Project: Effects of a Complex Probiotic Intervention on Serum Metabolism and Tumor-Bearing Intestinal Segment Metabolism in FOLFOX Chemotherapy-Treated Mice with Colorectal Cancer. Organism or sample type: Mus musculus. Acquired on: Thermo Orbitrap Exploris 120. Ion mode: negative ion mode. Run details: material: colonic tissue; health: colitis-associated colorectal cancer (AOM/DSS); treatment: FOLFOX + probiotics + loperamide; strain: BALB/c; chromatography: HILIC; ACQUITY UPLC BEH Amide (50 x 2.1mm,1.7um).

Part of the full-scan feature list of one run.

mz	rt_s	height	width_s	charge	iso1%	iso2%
977.348	70	1.6e5	5	-	-	-
766.003	70	1.4e5	4	-	-	-
927.010	70	1.3e5	5	-	-	-
279.006	70	2.1e5	7	-	-	-
1054.679	70	1.8e5	13	-	-	-
802.002	70	1.5e5	13	-	-	-
1048.686	70	1.4e5	12	-	-	-
257.077	71	1.9e5	11	-	-	-
208.975	71	1.8e5	11	-	-	-
692.001	71	1.6e5	3	-	-	-
1011.263	71	1.4e5	5	2	78	-
155.865	71	1.4e5	11	-	-	-
837.505	72	2.8e5	12	-	-	-
1013.349	72	1.4e5	9	-	-	-
931.760	72	1.3e5	5	-	-	-
944.508	72	4.7e5	8	1	79	-
279.063	72	4.7e5	8	-	-	-
978.015	72	3.0e5	12	-	-	-
1053.344	72	2.9e5	13	-	-	-
1078.517	72	2.6e5	9	-	-	-
152.035	72	2.5e5	11	-	-	-
422.219	72	2.3e5	5	-	-	-
322.060	72	2.0e5	7	-	-	-
919.506	72	1.9e5	14	-	-	-
279.000	72	1.8e5	8	-	-	-
943.264	72	1.8e5	5	-	-	-
193.024	72	1.7e5	30	-	-	-
308.072	72	1.6e5	3	-	-	-
946.256	72	1.4e5	4	-	-	-
1078.767	72	1.3e5	5	-	-	-
1017.275	72	1.3e5	5	-	-	-
240.019	73	8.7e5	7	-	-	-
154.036	73	5.0e5	7	-	-	-
303.137	73	4.7e5	5	-	-	-
261.018	73	4.2e5	9	-	-	-
228.977	73	4.2e5	11	-	-	-
210.999	73	3.1e5	5	-	-	-
172.024	73	3.0e5	7	-	-	-
229.008	73	2.9e5	10	-	-	-
266.921	73	2.7e5	5	-	-	-
1014.682	73	2.4e5	13	-	-	-
379.100	73	2.0e5	3	-	-	-
270.074	73	1.9e5	9	-	-	-
209.998	73	1.9e5	5	-	-	-
1033.683	73	1.8e5	13	-	-	-
94.029	73	1.4e5	6	-	-	-
369.226	74	1.5e6	11	1	22	-
353.232	74	1.0e6	13	1	35	-
225.993	74	6.3e5	7	-	-	-
279.011	74	5.2e5	6	-	-	-
231.044	74	4.5e5	5	-	-	-
198.026	74	4.1e5	6	-	-	-
205.028	74	4.0e5	7	-	-	-
1016.011	74	3.9e5	12	-	-	-
277.013	74	3.7e5	7	-	-	-
406.207	74	3.3e5	13	-	-	-
245.077	74	3.2e5	7	-	-	-
244.022	74	2.9e5	14	-	-	-
303.011	74	2.3e5	7	-	-	-
1103.023	74	2.0e5	11	1	72	-
1019.341	74	1.9e5	6	-	-	-
205.035	74	1.7e5	25	-	-	-
944.761	74	1.6e5	9	-	-	-
268.918	74	1.5e5	4	-	-	-
786.332	74	1.5e5	10	-	-	-
172.004	74	1.1e6	6	-	-	-
243.008	74	7.2e5	13	-	-	-
208.001	74	6.0e5	7	-	-	-
174.002	74	3.7e5	6	-	-	-
243.027	74	3.1e5	7	-	-	-
479.276	74	2.7e5	46	-	-	-
982.674	74	2.5e5	13	-	-	-
1033.018	74	2.1e5	9	-	-	-
329.232	74	1.8e5	5	-	-	-
172.995	74	1.8e5	4	-	-	-
1105.521	74	1.7e5	11	-	-	-
365.208	74	1.7e5	6	-	-	-
295.069	74	1.5e5	9	-	-	-
164.839	74	1.5e5	13	-	-	-
92.025	75	1.2e6	7	-	-	-
259.022	75	1.1e6	8	-	-	-
166.007	75	5.8e5	5	-	-	-
407.200	75	3.9e5	13	-	-	-
211.108	75	3.6e5	15	-	-	-
130.889	75	3.3e5	13	-	-	-
1016.676	75	3.3e5	13	-	-	-
128.892	75	3.1e5	12	-	-	-
329.151	75	2.6e5	8	-	-	-
387.193	75	2.3e5	7	-	-	-
293.051	75	2.2e5	4	-	-	-
112.012	75	1.8e5	7	-	-	-
309.086	75	1.7e5	9	-	-	-
236.104	75	1.7e5	8	-	-	-
245.092	75	1.7e5	11	-	-	-
170.998	76	3.9e5	6	-	-	-
199.001	76	3.7e5	9	-	-	-
981.342	76	3.4e5	13	-	-	-
199.037	76	3.1e5	13	-	-	-
198.017	76	2.9e5	14	-	-	-
1018.009	76	2.4e5	11	-	-	-
226.972	76	2.1e5	11	-	-	-
339.208	76	2.0e5	11	-	-	-
1019.770	76	2.0e5	5	-	-	-
945.259	76	1.6e5	8	-	-	-
237.096	76	2.8e5	7	-	-	-
838.504	76	2.5e5	13	1	75	-
983.339	76	2.3e5	4	-	-	-
242.015	76	2.0e5	16	-	-	-
927.011	76	2.0e5	4	-	-	-
945.341	76	1.8e5	5	-	-	-
215.032	76	1.8e5	23	-	-	-
413.162	76	1.4e5	3	-	-	-
124.007	76	1.3e5	5	-	-	-
1015.347	77	3.0e5	13	-	-	-
135.073	77	2.5e5	6	-	-	-
1014.016	77	2.2e5	12	-	-	-
784.003	77	2.1e5	5	-	-	-
1012.262	77	1.8e5	12	-	-	-
1107.017	77	1.8e5	6	-	-	-
692.669	77	1.8e5	5	-	-	-
838.337	77	1.3e5	5	-	-	-
836.504	78	3.9e5	5	-	-	-
1017.343	78	3.2e5	13	-	-	-
802.668	78	2.2e5	13	-	-	-
927.673	78	2.1e5	5	-	-	-
874.672	78	1.9e5	5	-	-	-
1035.013	78	1.8e5	11	-	-	-
1034.346	78	1.8e5	13	-	-	-
785.667	78	1.8e5	3	-	-	-
984.009	78	1.7e5	5	-	-	-
317.224	78	1.7e5	17	-	-	-
1077.020	78	1.5e5	4	2	141	-
875.339	78	1.4e5	4	-	-	-
167.016	78	6.5e5	8	-	-	-
223.976	78	6.2e5	5	-	-	-
1050.682	78	3.9e5	13	1	31	-
946.506	78	2.9e5	6	-	-	-
1079.516	78	2.3e5	11	-	-	-
835.507	78	1.7e5	5	-	-	-
358.043	79	2.5e5	5	-	-	-
106.980	79	2.3e5	7	-	-	-
356.028	79	2.3e5	7	-	-	-
942.514	79	2.0e5	5	2	169	-
1052.517	79	1.8e5	11	-	-	-
363.208	79	1.8e5	11	-	-	-
250.995	79	1.4e5	5	-	-	-
321.094	80	9.7e5	3	-	-	-
129.996	80	7.8e5	3	-	-	-
361.200	80	4.0e5	3	-	-	-
131.071	80	3.3e5	3	-	-	-
272.069	80	1.8e5	9	-	-	-
315.208	80	1.5e5	10	-	-	-
255.047	80	1.5e6	2	-	-	-
221.029	80	1.4e6	11	-	-	-
208.028	80	1.3e6	13	-	-	-
267.072	80	1.3e6	4	-	-	-
405.203	80	1.2e6	13	-	-	-
311.023	80	1.2e6	3	-	-	-
329.073	80	8.2e5	2	-	-	-
329.189	80	4.9e5	3	-	-	-
140.986	80	4.8e5	11	-	-	-
75.008	80	4.6e5	42	-	-	-
165.837	80	4.4e5	14	-	-	-
766.540	80	4.3e5	16	1	43	-
311.222	80	4.1e5	4	-	-	-
146.866	80	3.3e5	5	-	-	-
366.012	80	3.2e5	3	-	-	-
324.038	80	3.0e5	5	-	-	-
144.869	80	2.7e5	7	-	-	-
772.526	80	2.6e5	7	1	52	-
340.079	80	2.3e5	10	-	-	-
248.092	80	2.2e5	9	-	-	-
769.533	80	2.1e5	6	-	-	-
282.085	80	2.0e5	5	-	-	-
155.910	80	2.0e5	15	-	-	-
157.908	80	2.0e5	15	-	-	-
292.070	80	1.9e5	5	-	-	-
597.303	80	1.8e5	10	-	-	-
162.842	80	1.7e5	13	-	-	-
763.509	80	1.6e5	11	-	-	-
868.557	80	1.3e5	7	-	-	-
167.834	80	1.3e5	5	-	-	-
794.544	81	1.2e6	7	1	48	45
189.003	81	1.2e6	9	-	-	-
147.029	81	9.8e5	42	-	-	-
792.528	81	9.2e5	7	1	60	-
277.155	81	8.9e5	4	-	-	-
304.895	81	8.1e5	5	-	-	-
286.924	81	8.0e5	5	-	-	-
302.898	81	7.8e5	5	-	-	-
288.921	81	7.6e5	5	-	-	-
135.894	81	7.2e5	13	-	-	-
96.922	81	6.8e5	6	-	-	-
135.970	81	6.4e5	19	-	-	-
300.073	81	6.2e5	12	-	-	-
722.511	81	5.8e5	14	1	50	-
845.564	81	5.2e5	9	-	-	-
746.511	81	4.8e5	11	1	53	-
819.548	81	4.7e5	9	-	-	-
112.895	81	4.6e5	5	-	-	-
822.566	81	4.5e5	8	-	-	-
156.004	81	4.2e5	32	-	-	-
748.525	81	4.2e5	11	1	39	-
183.015	81	4.1e5	15	-	-	-
182.929	81	4.0e5	14	-	-	-
413.056	81	4.0e5	5	-	-	-
843.548	81	3.9e5	9	-	-	-
115.003	81	3.7e5	40	-	-	-
476.276	81	3.7e5	24	-	-	-
132.900	81	3.6e5	11	-	-	-
163.840	81	3.6e5	15	-	-	-
750.542	81	3.4e5	9	-	-	-
257.067	81	3.4e5	12	-	-	-
432.222	81	3.2e5	8	-	-	-
276.028	81	3.2e5	16	-	-	-
315.002	81	3.1e5	7	-	-	-
250.948	81	3.1e5	8	-	-	-
248.034	81	3.0e5	5	-	-	-
218.081	81	2.9e5	4	-	-	-
318.872	81	2.7e5	3	-	-	-
96.969	81	2.7e5	15	-	-	-
208.964	81	2.7e5	11	-	-	-
124.971	81	2.6e5	11	-	-	-
840.529	81	2.5e5	5	-	-	-
152.883	81	2.4e5	4	-	-	-
356.074	81	2.4e5	4	-	-	-
282.895	81	2.4e5	5	-	-	-
311.167	81	2.3e5	32	-	-	-
290.918	81	2.3e5	4	-	-	-
137.891	81	2.3e5	14	-	-	-
556.302	81	2.3e5	5	-	-	-
790.538	81	2.1e5	10	-	-	-
184.927	81	2.0e5	15	-	-	-
770.530	81	1.9e5	7	-	-	-
192.022	81	1.9e5	21	-	-	-
251.015	81	1.7e5	23	-	-	-
311.996	81	1.6e5	5	-	-	-
774.541	81	1.6e5	15	-	-	-
737.534	81	1.6e5	7	-	-	-
240.063	81	1.5e5	3	-	-	-
134.001	81	1.4e5	7	-	-	-
112.985	82	9.6e5	36	-	-	-
79.957	82	8.7e5	35	-	-	-
137.035	82	5.6e5	5	-	-	-
166.013	82	5.1e5	5	-	-	-
821.564	82	5.0e5	14	-	-	-
416.227	82	3.5e5	4	-	-	-
98.019	82	3.0e5	11	-	-	-
847.576	82	2.4e5	9	1	61	-
234.955	82	2.3e5	5	-	-	-
194.056	82	1.6e5	33	-	-	-
329.917	82	1.6e5	7	-	-	-
869.563	82	1.5e5	6	-	-	-
130.957	82	1.3e5	13	-	-	-
135.920	82	9.3e5	16	-	-	-
418.225	82	7.1e5	5	1	15	-
552.271	82	4.9e5	7	1	39	-
238.084	82	4.3e5	3	-	-	-
137.917	82	3.3e5	16	-	-	-
871.579	82	2.8e5	9	1	51	-
265.103	82	2.4e5	3	-	-	-
192.958	82	1.9e5	27	-	-	-
206.020	82	1.6e5	30	-	-	-
137.986	83	9.2e5	15	-	-	-
572.241	83	9.0e5	4	1	35	36
588.215	83	8.1e5	4	1	23	35
137.024	83	7.8e5	6	-	-	-
578.244	83	4.3e5	4	-	-	-
599.260	83	3.4e5	4	-	-	-
615.234	83	2.9e5	3	-	-	-
84.009	83	2.7e5	38	-	-	-
193.071	83	2.3e5	6	-	-	-
517.281	83	2.1e5	3	-	-	-
112.015	83	1.6e5	16	-	-	-
179.902	83	1.5e5	11	-	-	-
121.944	84	7.2e5	19	-	-	-
295.608	84	4.6e5	4	-	-	-
206.081	84	3.7e5	4	-	-	-
738.505	84	1.8e5	16	-	-	-
193.879	84	1.8e5	15	-	-	-
118.969	84	1.7e5	23	-	-	-
194.986	84	1.6e5	8	-	-	-
592.223	84	1.3e5	3	-	-	-
512.267	84	1.5e6	5	1	30	-
528.271	84	9.1e5	9	1	30	-
328.096	84	5.5e5	4	-	-	-
192.989	84	3.9e5	13	-	-	-
189.112	84	3.7e5	4	-	-	-
471.240	84	2.0e5	6	-	-	-
293.051	84	1.7e5	9	-	-	-
173.885	84	1.7e5	13	-	-	-
238.009	84	1.6e5	28	-	-	-
210.949	84	1.6e5	15	-	-	-
438.193	84	1.4e5	5	-	-	-
287.054	85	3.9e5	5	-	-	-
160.043	85	1.6e5	3	-	-	-
740.522	85	1.3e5	13	-	-	-
165.019	86	6.4e5	10	-	-	-
116.972	86	5.3e5	23	-	-	-
114.019	86	4.1e5	36	-	-	-
840.574	86	2.2e5	15	-	-	-
294.008	86	2.0e5	4	-	-	-
217.033	86	1.8e5	13	-	-	-
289.051	86	1.4e5	3	-	-	-
85.004	86	1.3e5	17	-	-	-
190.035	86	1.5e6	32	1	7	-
209.948	86	1.2e6	16	-	-	-
506.287	86	3.6e5	9	1	24	-
171.888	86	2.3e5	13	-	-	-
132.946	86	1.8e5	23	-	-	-
234.062	86	1.6e5	17	-	-	-
129.055	87	7.9e5	20	-	-	-
325.183	87	3.9e5	32	-	-	-
211.946	87	1.9e5	15	-	-	-
164.021	88	1.3e6	4	-	-	-
259.042	88	8.6e5	4	-	-	-
245.012	88	4.7e5	5	-	-	-
412.090	88	3.5e5	4	-	-	-
210.043	88	3.5e5	5	-	-	-
188.035	88	2.9e5	7	-	-	-
400.989	88	2.7e5	11	-	-	-
283.060	88	2.3e5	5	-	-	-
99.021	88	2.2e5	9	-	-	-
210.062	88	2.1e5	3	-	-	-
375.968	88	2.0e5	11	-	-	-
510.251	88	1.8e5	6	-	-	-
176.980	88	1.7e5	23	-	-	-
287.610	88	1.6e6	5	2	32	-
302.034	88	1.1e6	5	1	12	-
357.997	88	9.0e5	5	-	-	-
220.031	88	8.3e5	5	-	-	-
373.971	88	5.2e5	11	-	-	-
359.993	88	2.8e5	6	-	-	-
416.210	88	2.5e5	5	-	-	-
315.056	88	2.1e5	5	-	-	-
82.954	88	2.1e5	32	-	-	-
300.016	88	1.9e5	5	-	-	-
367.054	88	1.5e5	4	-	-	-
288.608	88	1.3e5	3	-	-	-
114.030	89	9.1e5	5	-	-	-
195.010	89	8.3e5	5	-	-	-
97.004	89	8.1e5	7	-	-	-
339.057	89	6.3e5	5	-	-	-
214.995	89	4.3e5	6	-	-	-
158.033	89	4.2e5	5	-	-	-
98.020	89	4.1e5	11	-	-	-
155.020	89	3.9e5	36	-	-	-
385.015	89	3.4e5	7	-	-	-
239.039	89	2.8e5	5	-	-	-
140.010	89	2.7e5	5	-	-	-
337.061	89	2.4e5	3	-	-	-
816.575	89	2.1e5	18	-	-	-
256.068	89	2.0e5	5	-	-	-
353.035	89	1.7e5	3	-	-	-
331.030	89	1.5e5	4	-	-	-
331.077	89	1.4e5	4	-	-	-
315.137	89	1.3e5	3	-	-	-
351.056	89	1.3e5	3	-	-	-
121.029	90	4.7e5	32	-	-	-
117.928	90	2.2e5	24	-	-	-
230.968	90	2.1e5	5	-	-	-
278.050	90	2.1e5	6	-	-	-
174.023	90	1.9e5	6	-	-	-
216.992	90	1.5e5	6	-	-	-
192.066	90	5.9e5	5	-	-	-
163.040	90	3.1e5	13	-	-	-
164.057	91	3.1e5	6	-	-	-
198.907	91	1.8e5	17	-	-	-
462.334	91	1.6e5	7	-	-	-
486.378	91	1.4e5	7	-	-	-
155.865	91	1.3e5	25	-	-	-
162.939	92	5.7e5	21	-	-	-
162.042	92	4.0e5	7	-	-	-
868.606	92	1.8e5	17	-	-	-
256.045	92	1.4e5	13	-	-	-
94.980	92	6.1e5	33	-	-	-
98.021	92	5.2e5	3	-	-	-
305.054	92	4.4e5	5	-	-	-
242.996	92	2.3e5	5	-	-	-
160.993	92	1.7e5	16	-	-	-
225.926	92	1.6e5	15	-	-	-
332.072	93	2.9e5	5	-	-	-
99.021	93	2.7e5	4	-	-	-
275.103	93	2.1e5	3	-	-	-
187.051	93	1.5e5	29	-	-	-
257.042	93	1.3e5	12	-	-	-
290.051	94	8.2e5	27	-	-	-
515.286	94	8.0e5	5	1	18	-
98.028	94	6.9e5	17	-	-	-
243.170	94	6.5e5	9	-	-	-
192.033	94	4.3e5	6	-	-	-
437.169	94	4.0e5	5	1	19	-
155.983	94	4.0e5	17	-	-	-
374.174	94	3.7e5	5	-	-	-
392.209	94	3.2e5	7	-	-	-
410.150	94	3.1e5	6	-	-	-
98.030	94	2.6e5	21	-	-	-
263.139	94	1.9e5	5	-	-	-
197.942	94	1.6e5	3	-	-	-
157.980	94	1.5e5	16	-	-	-
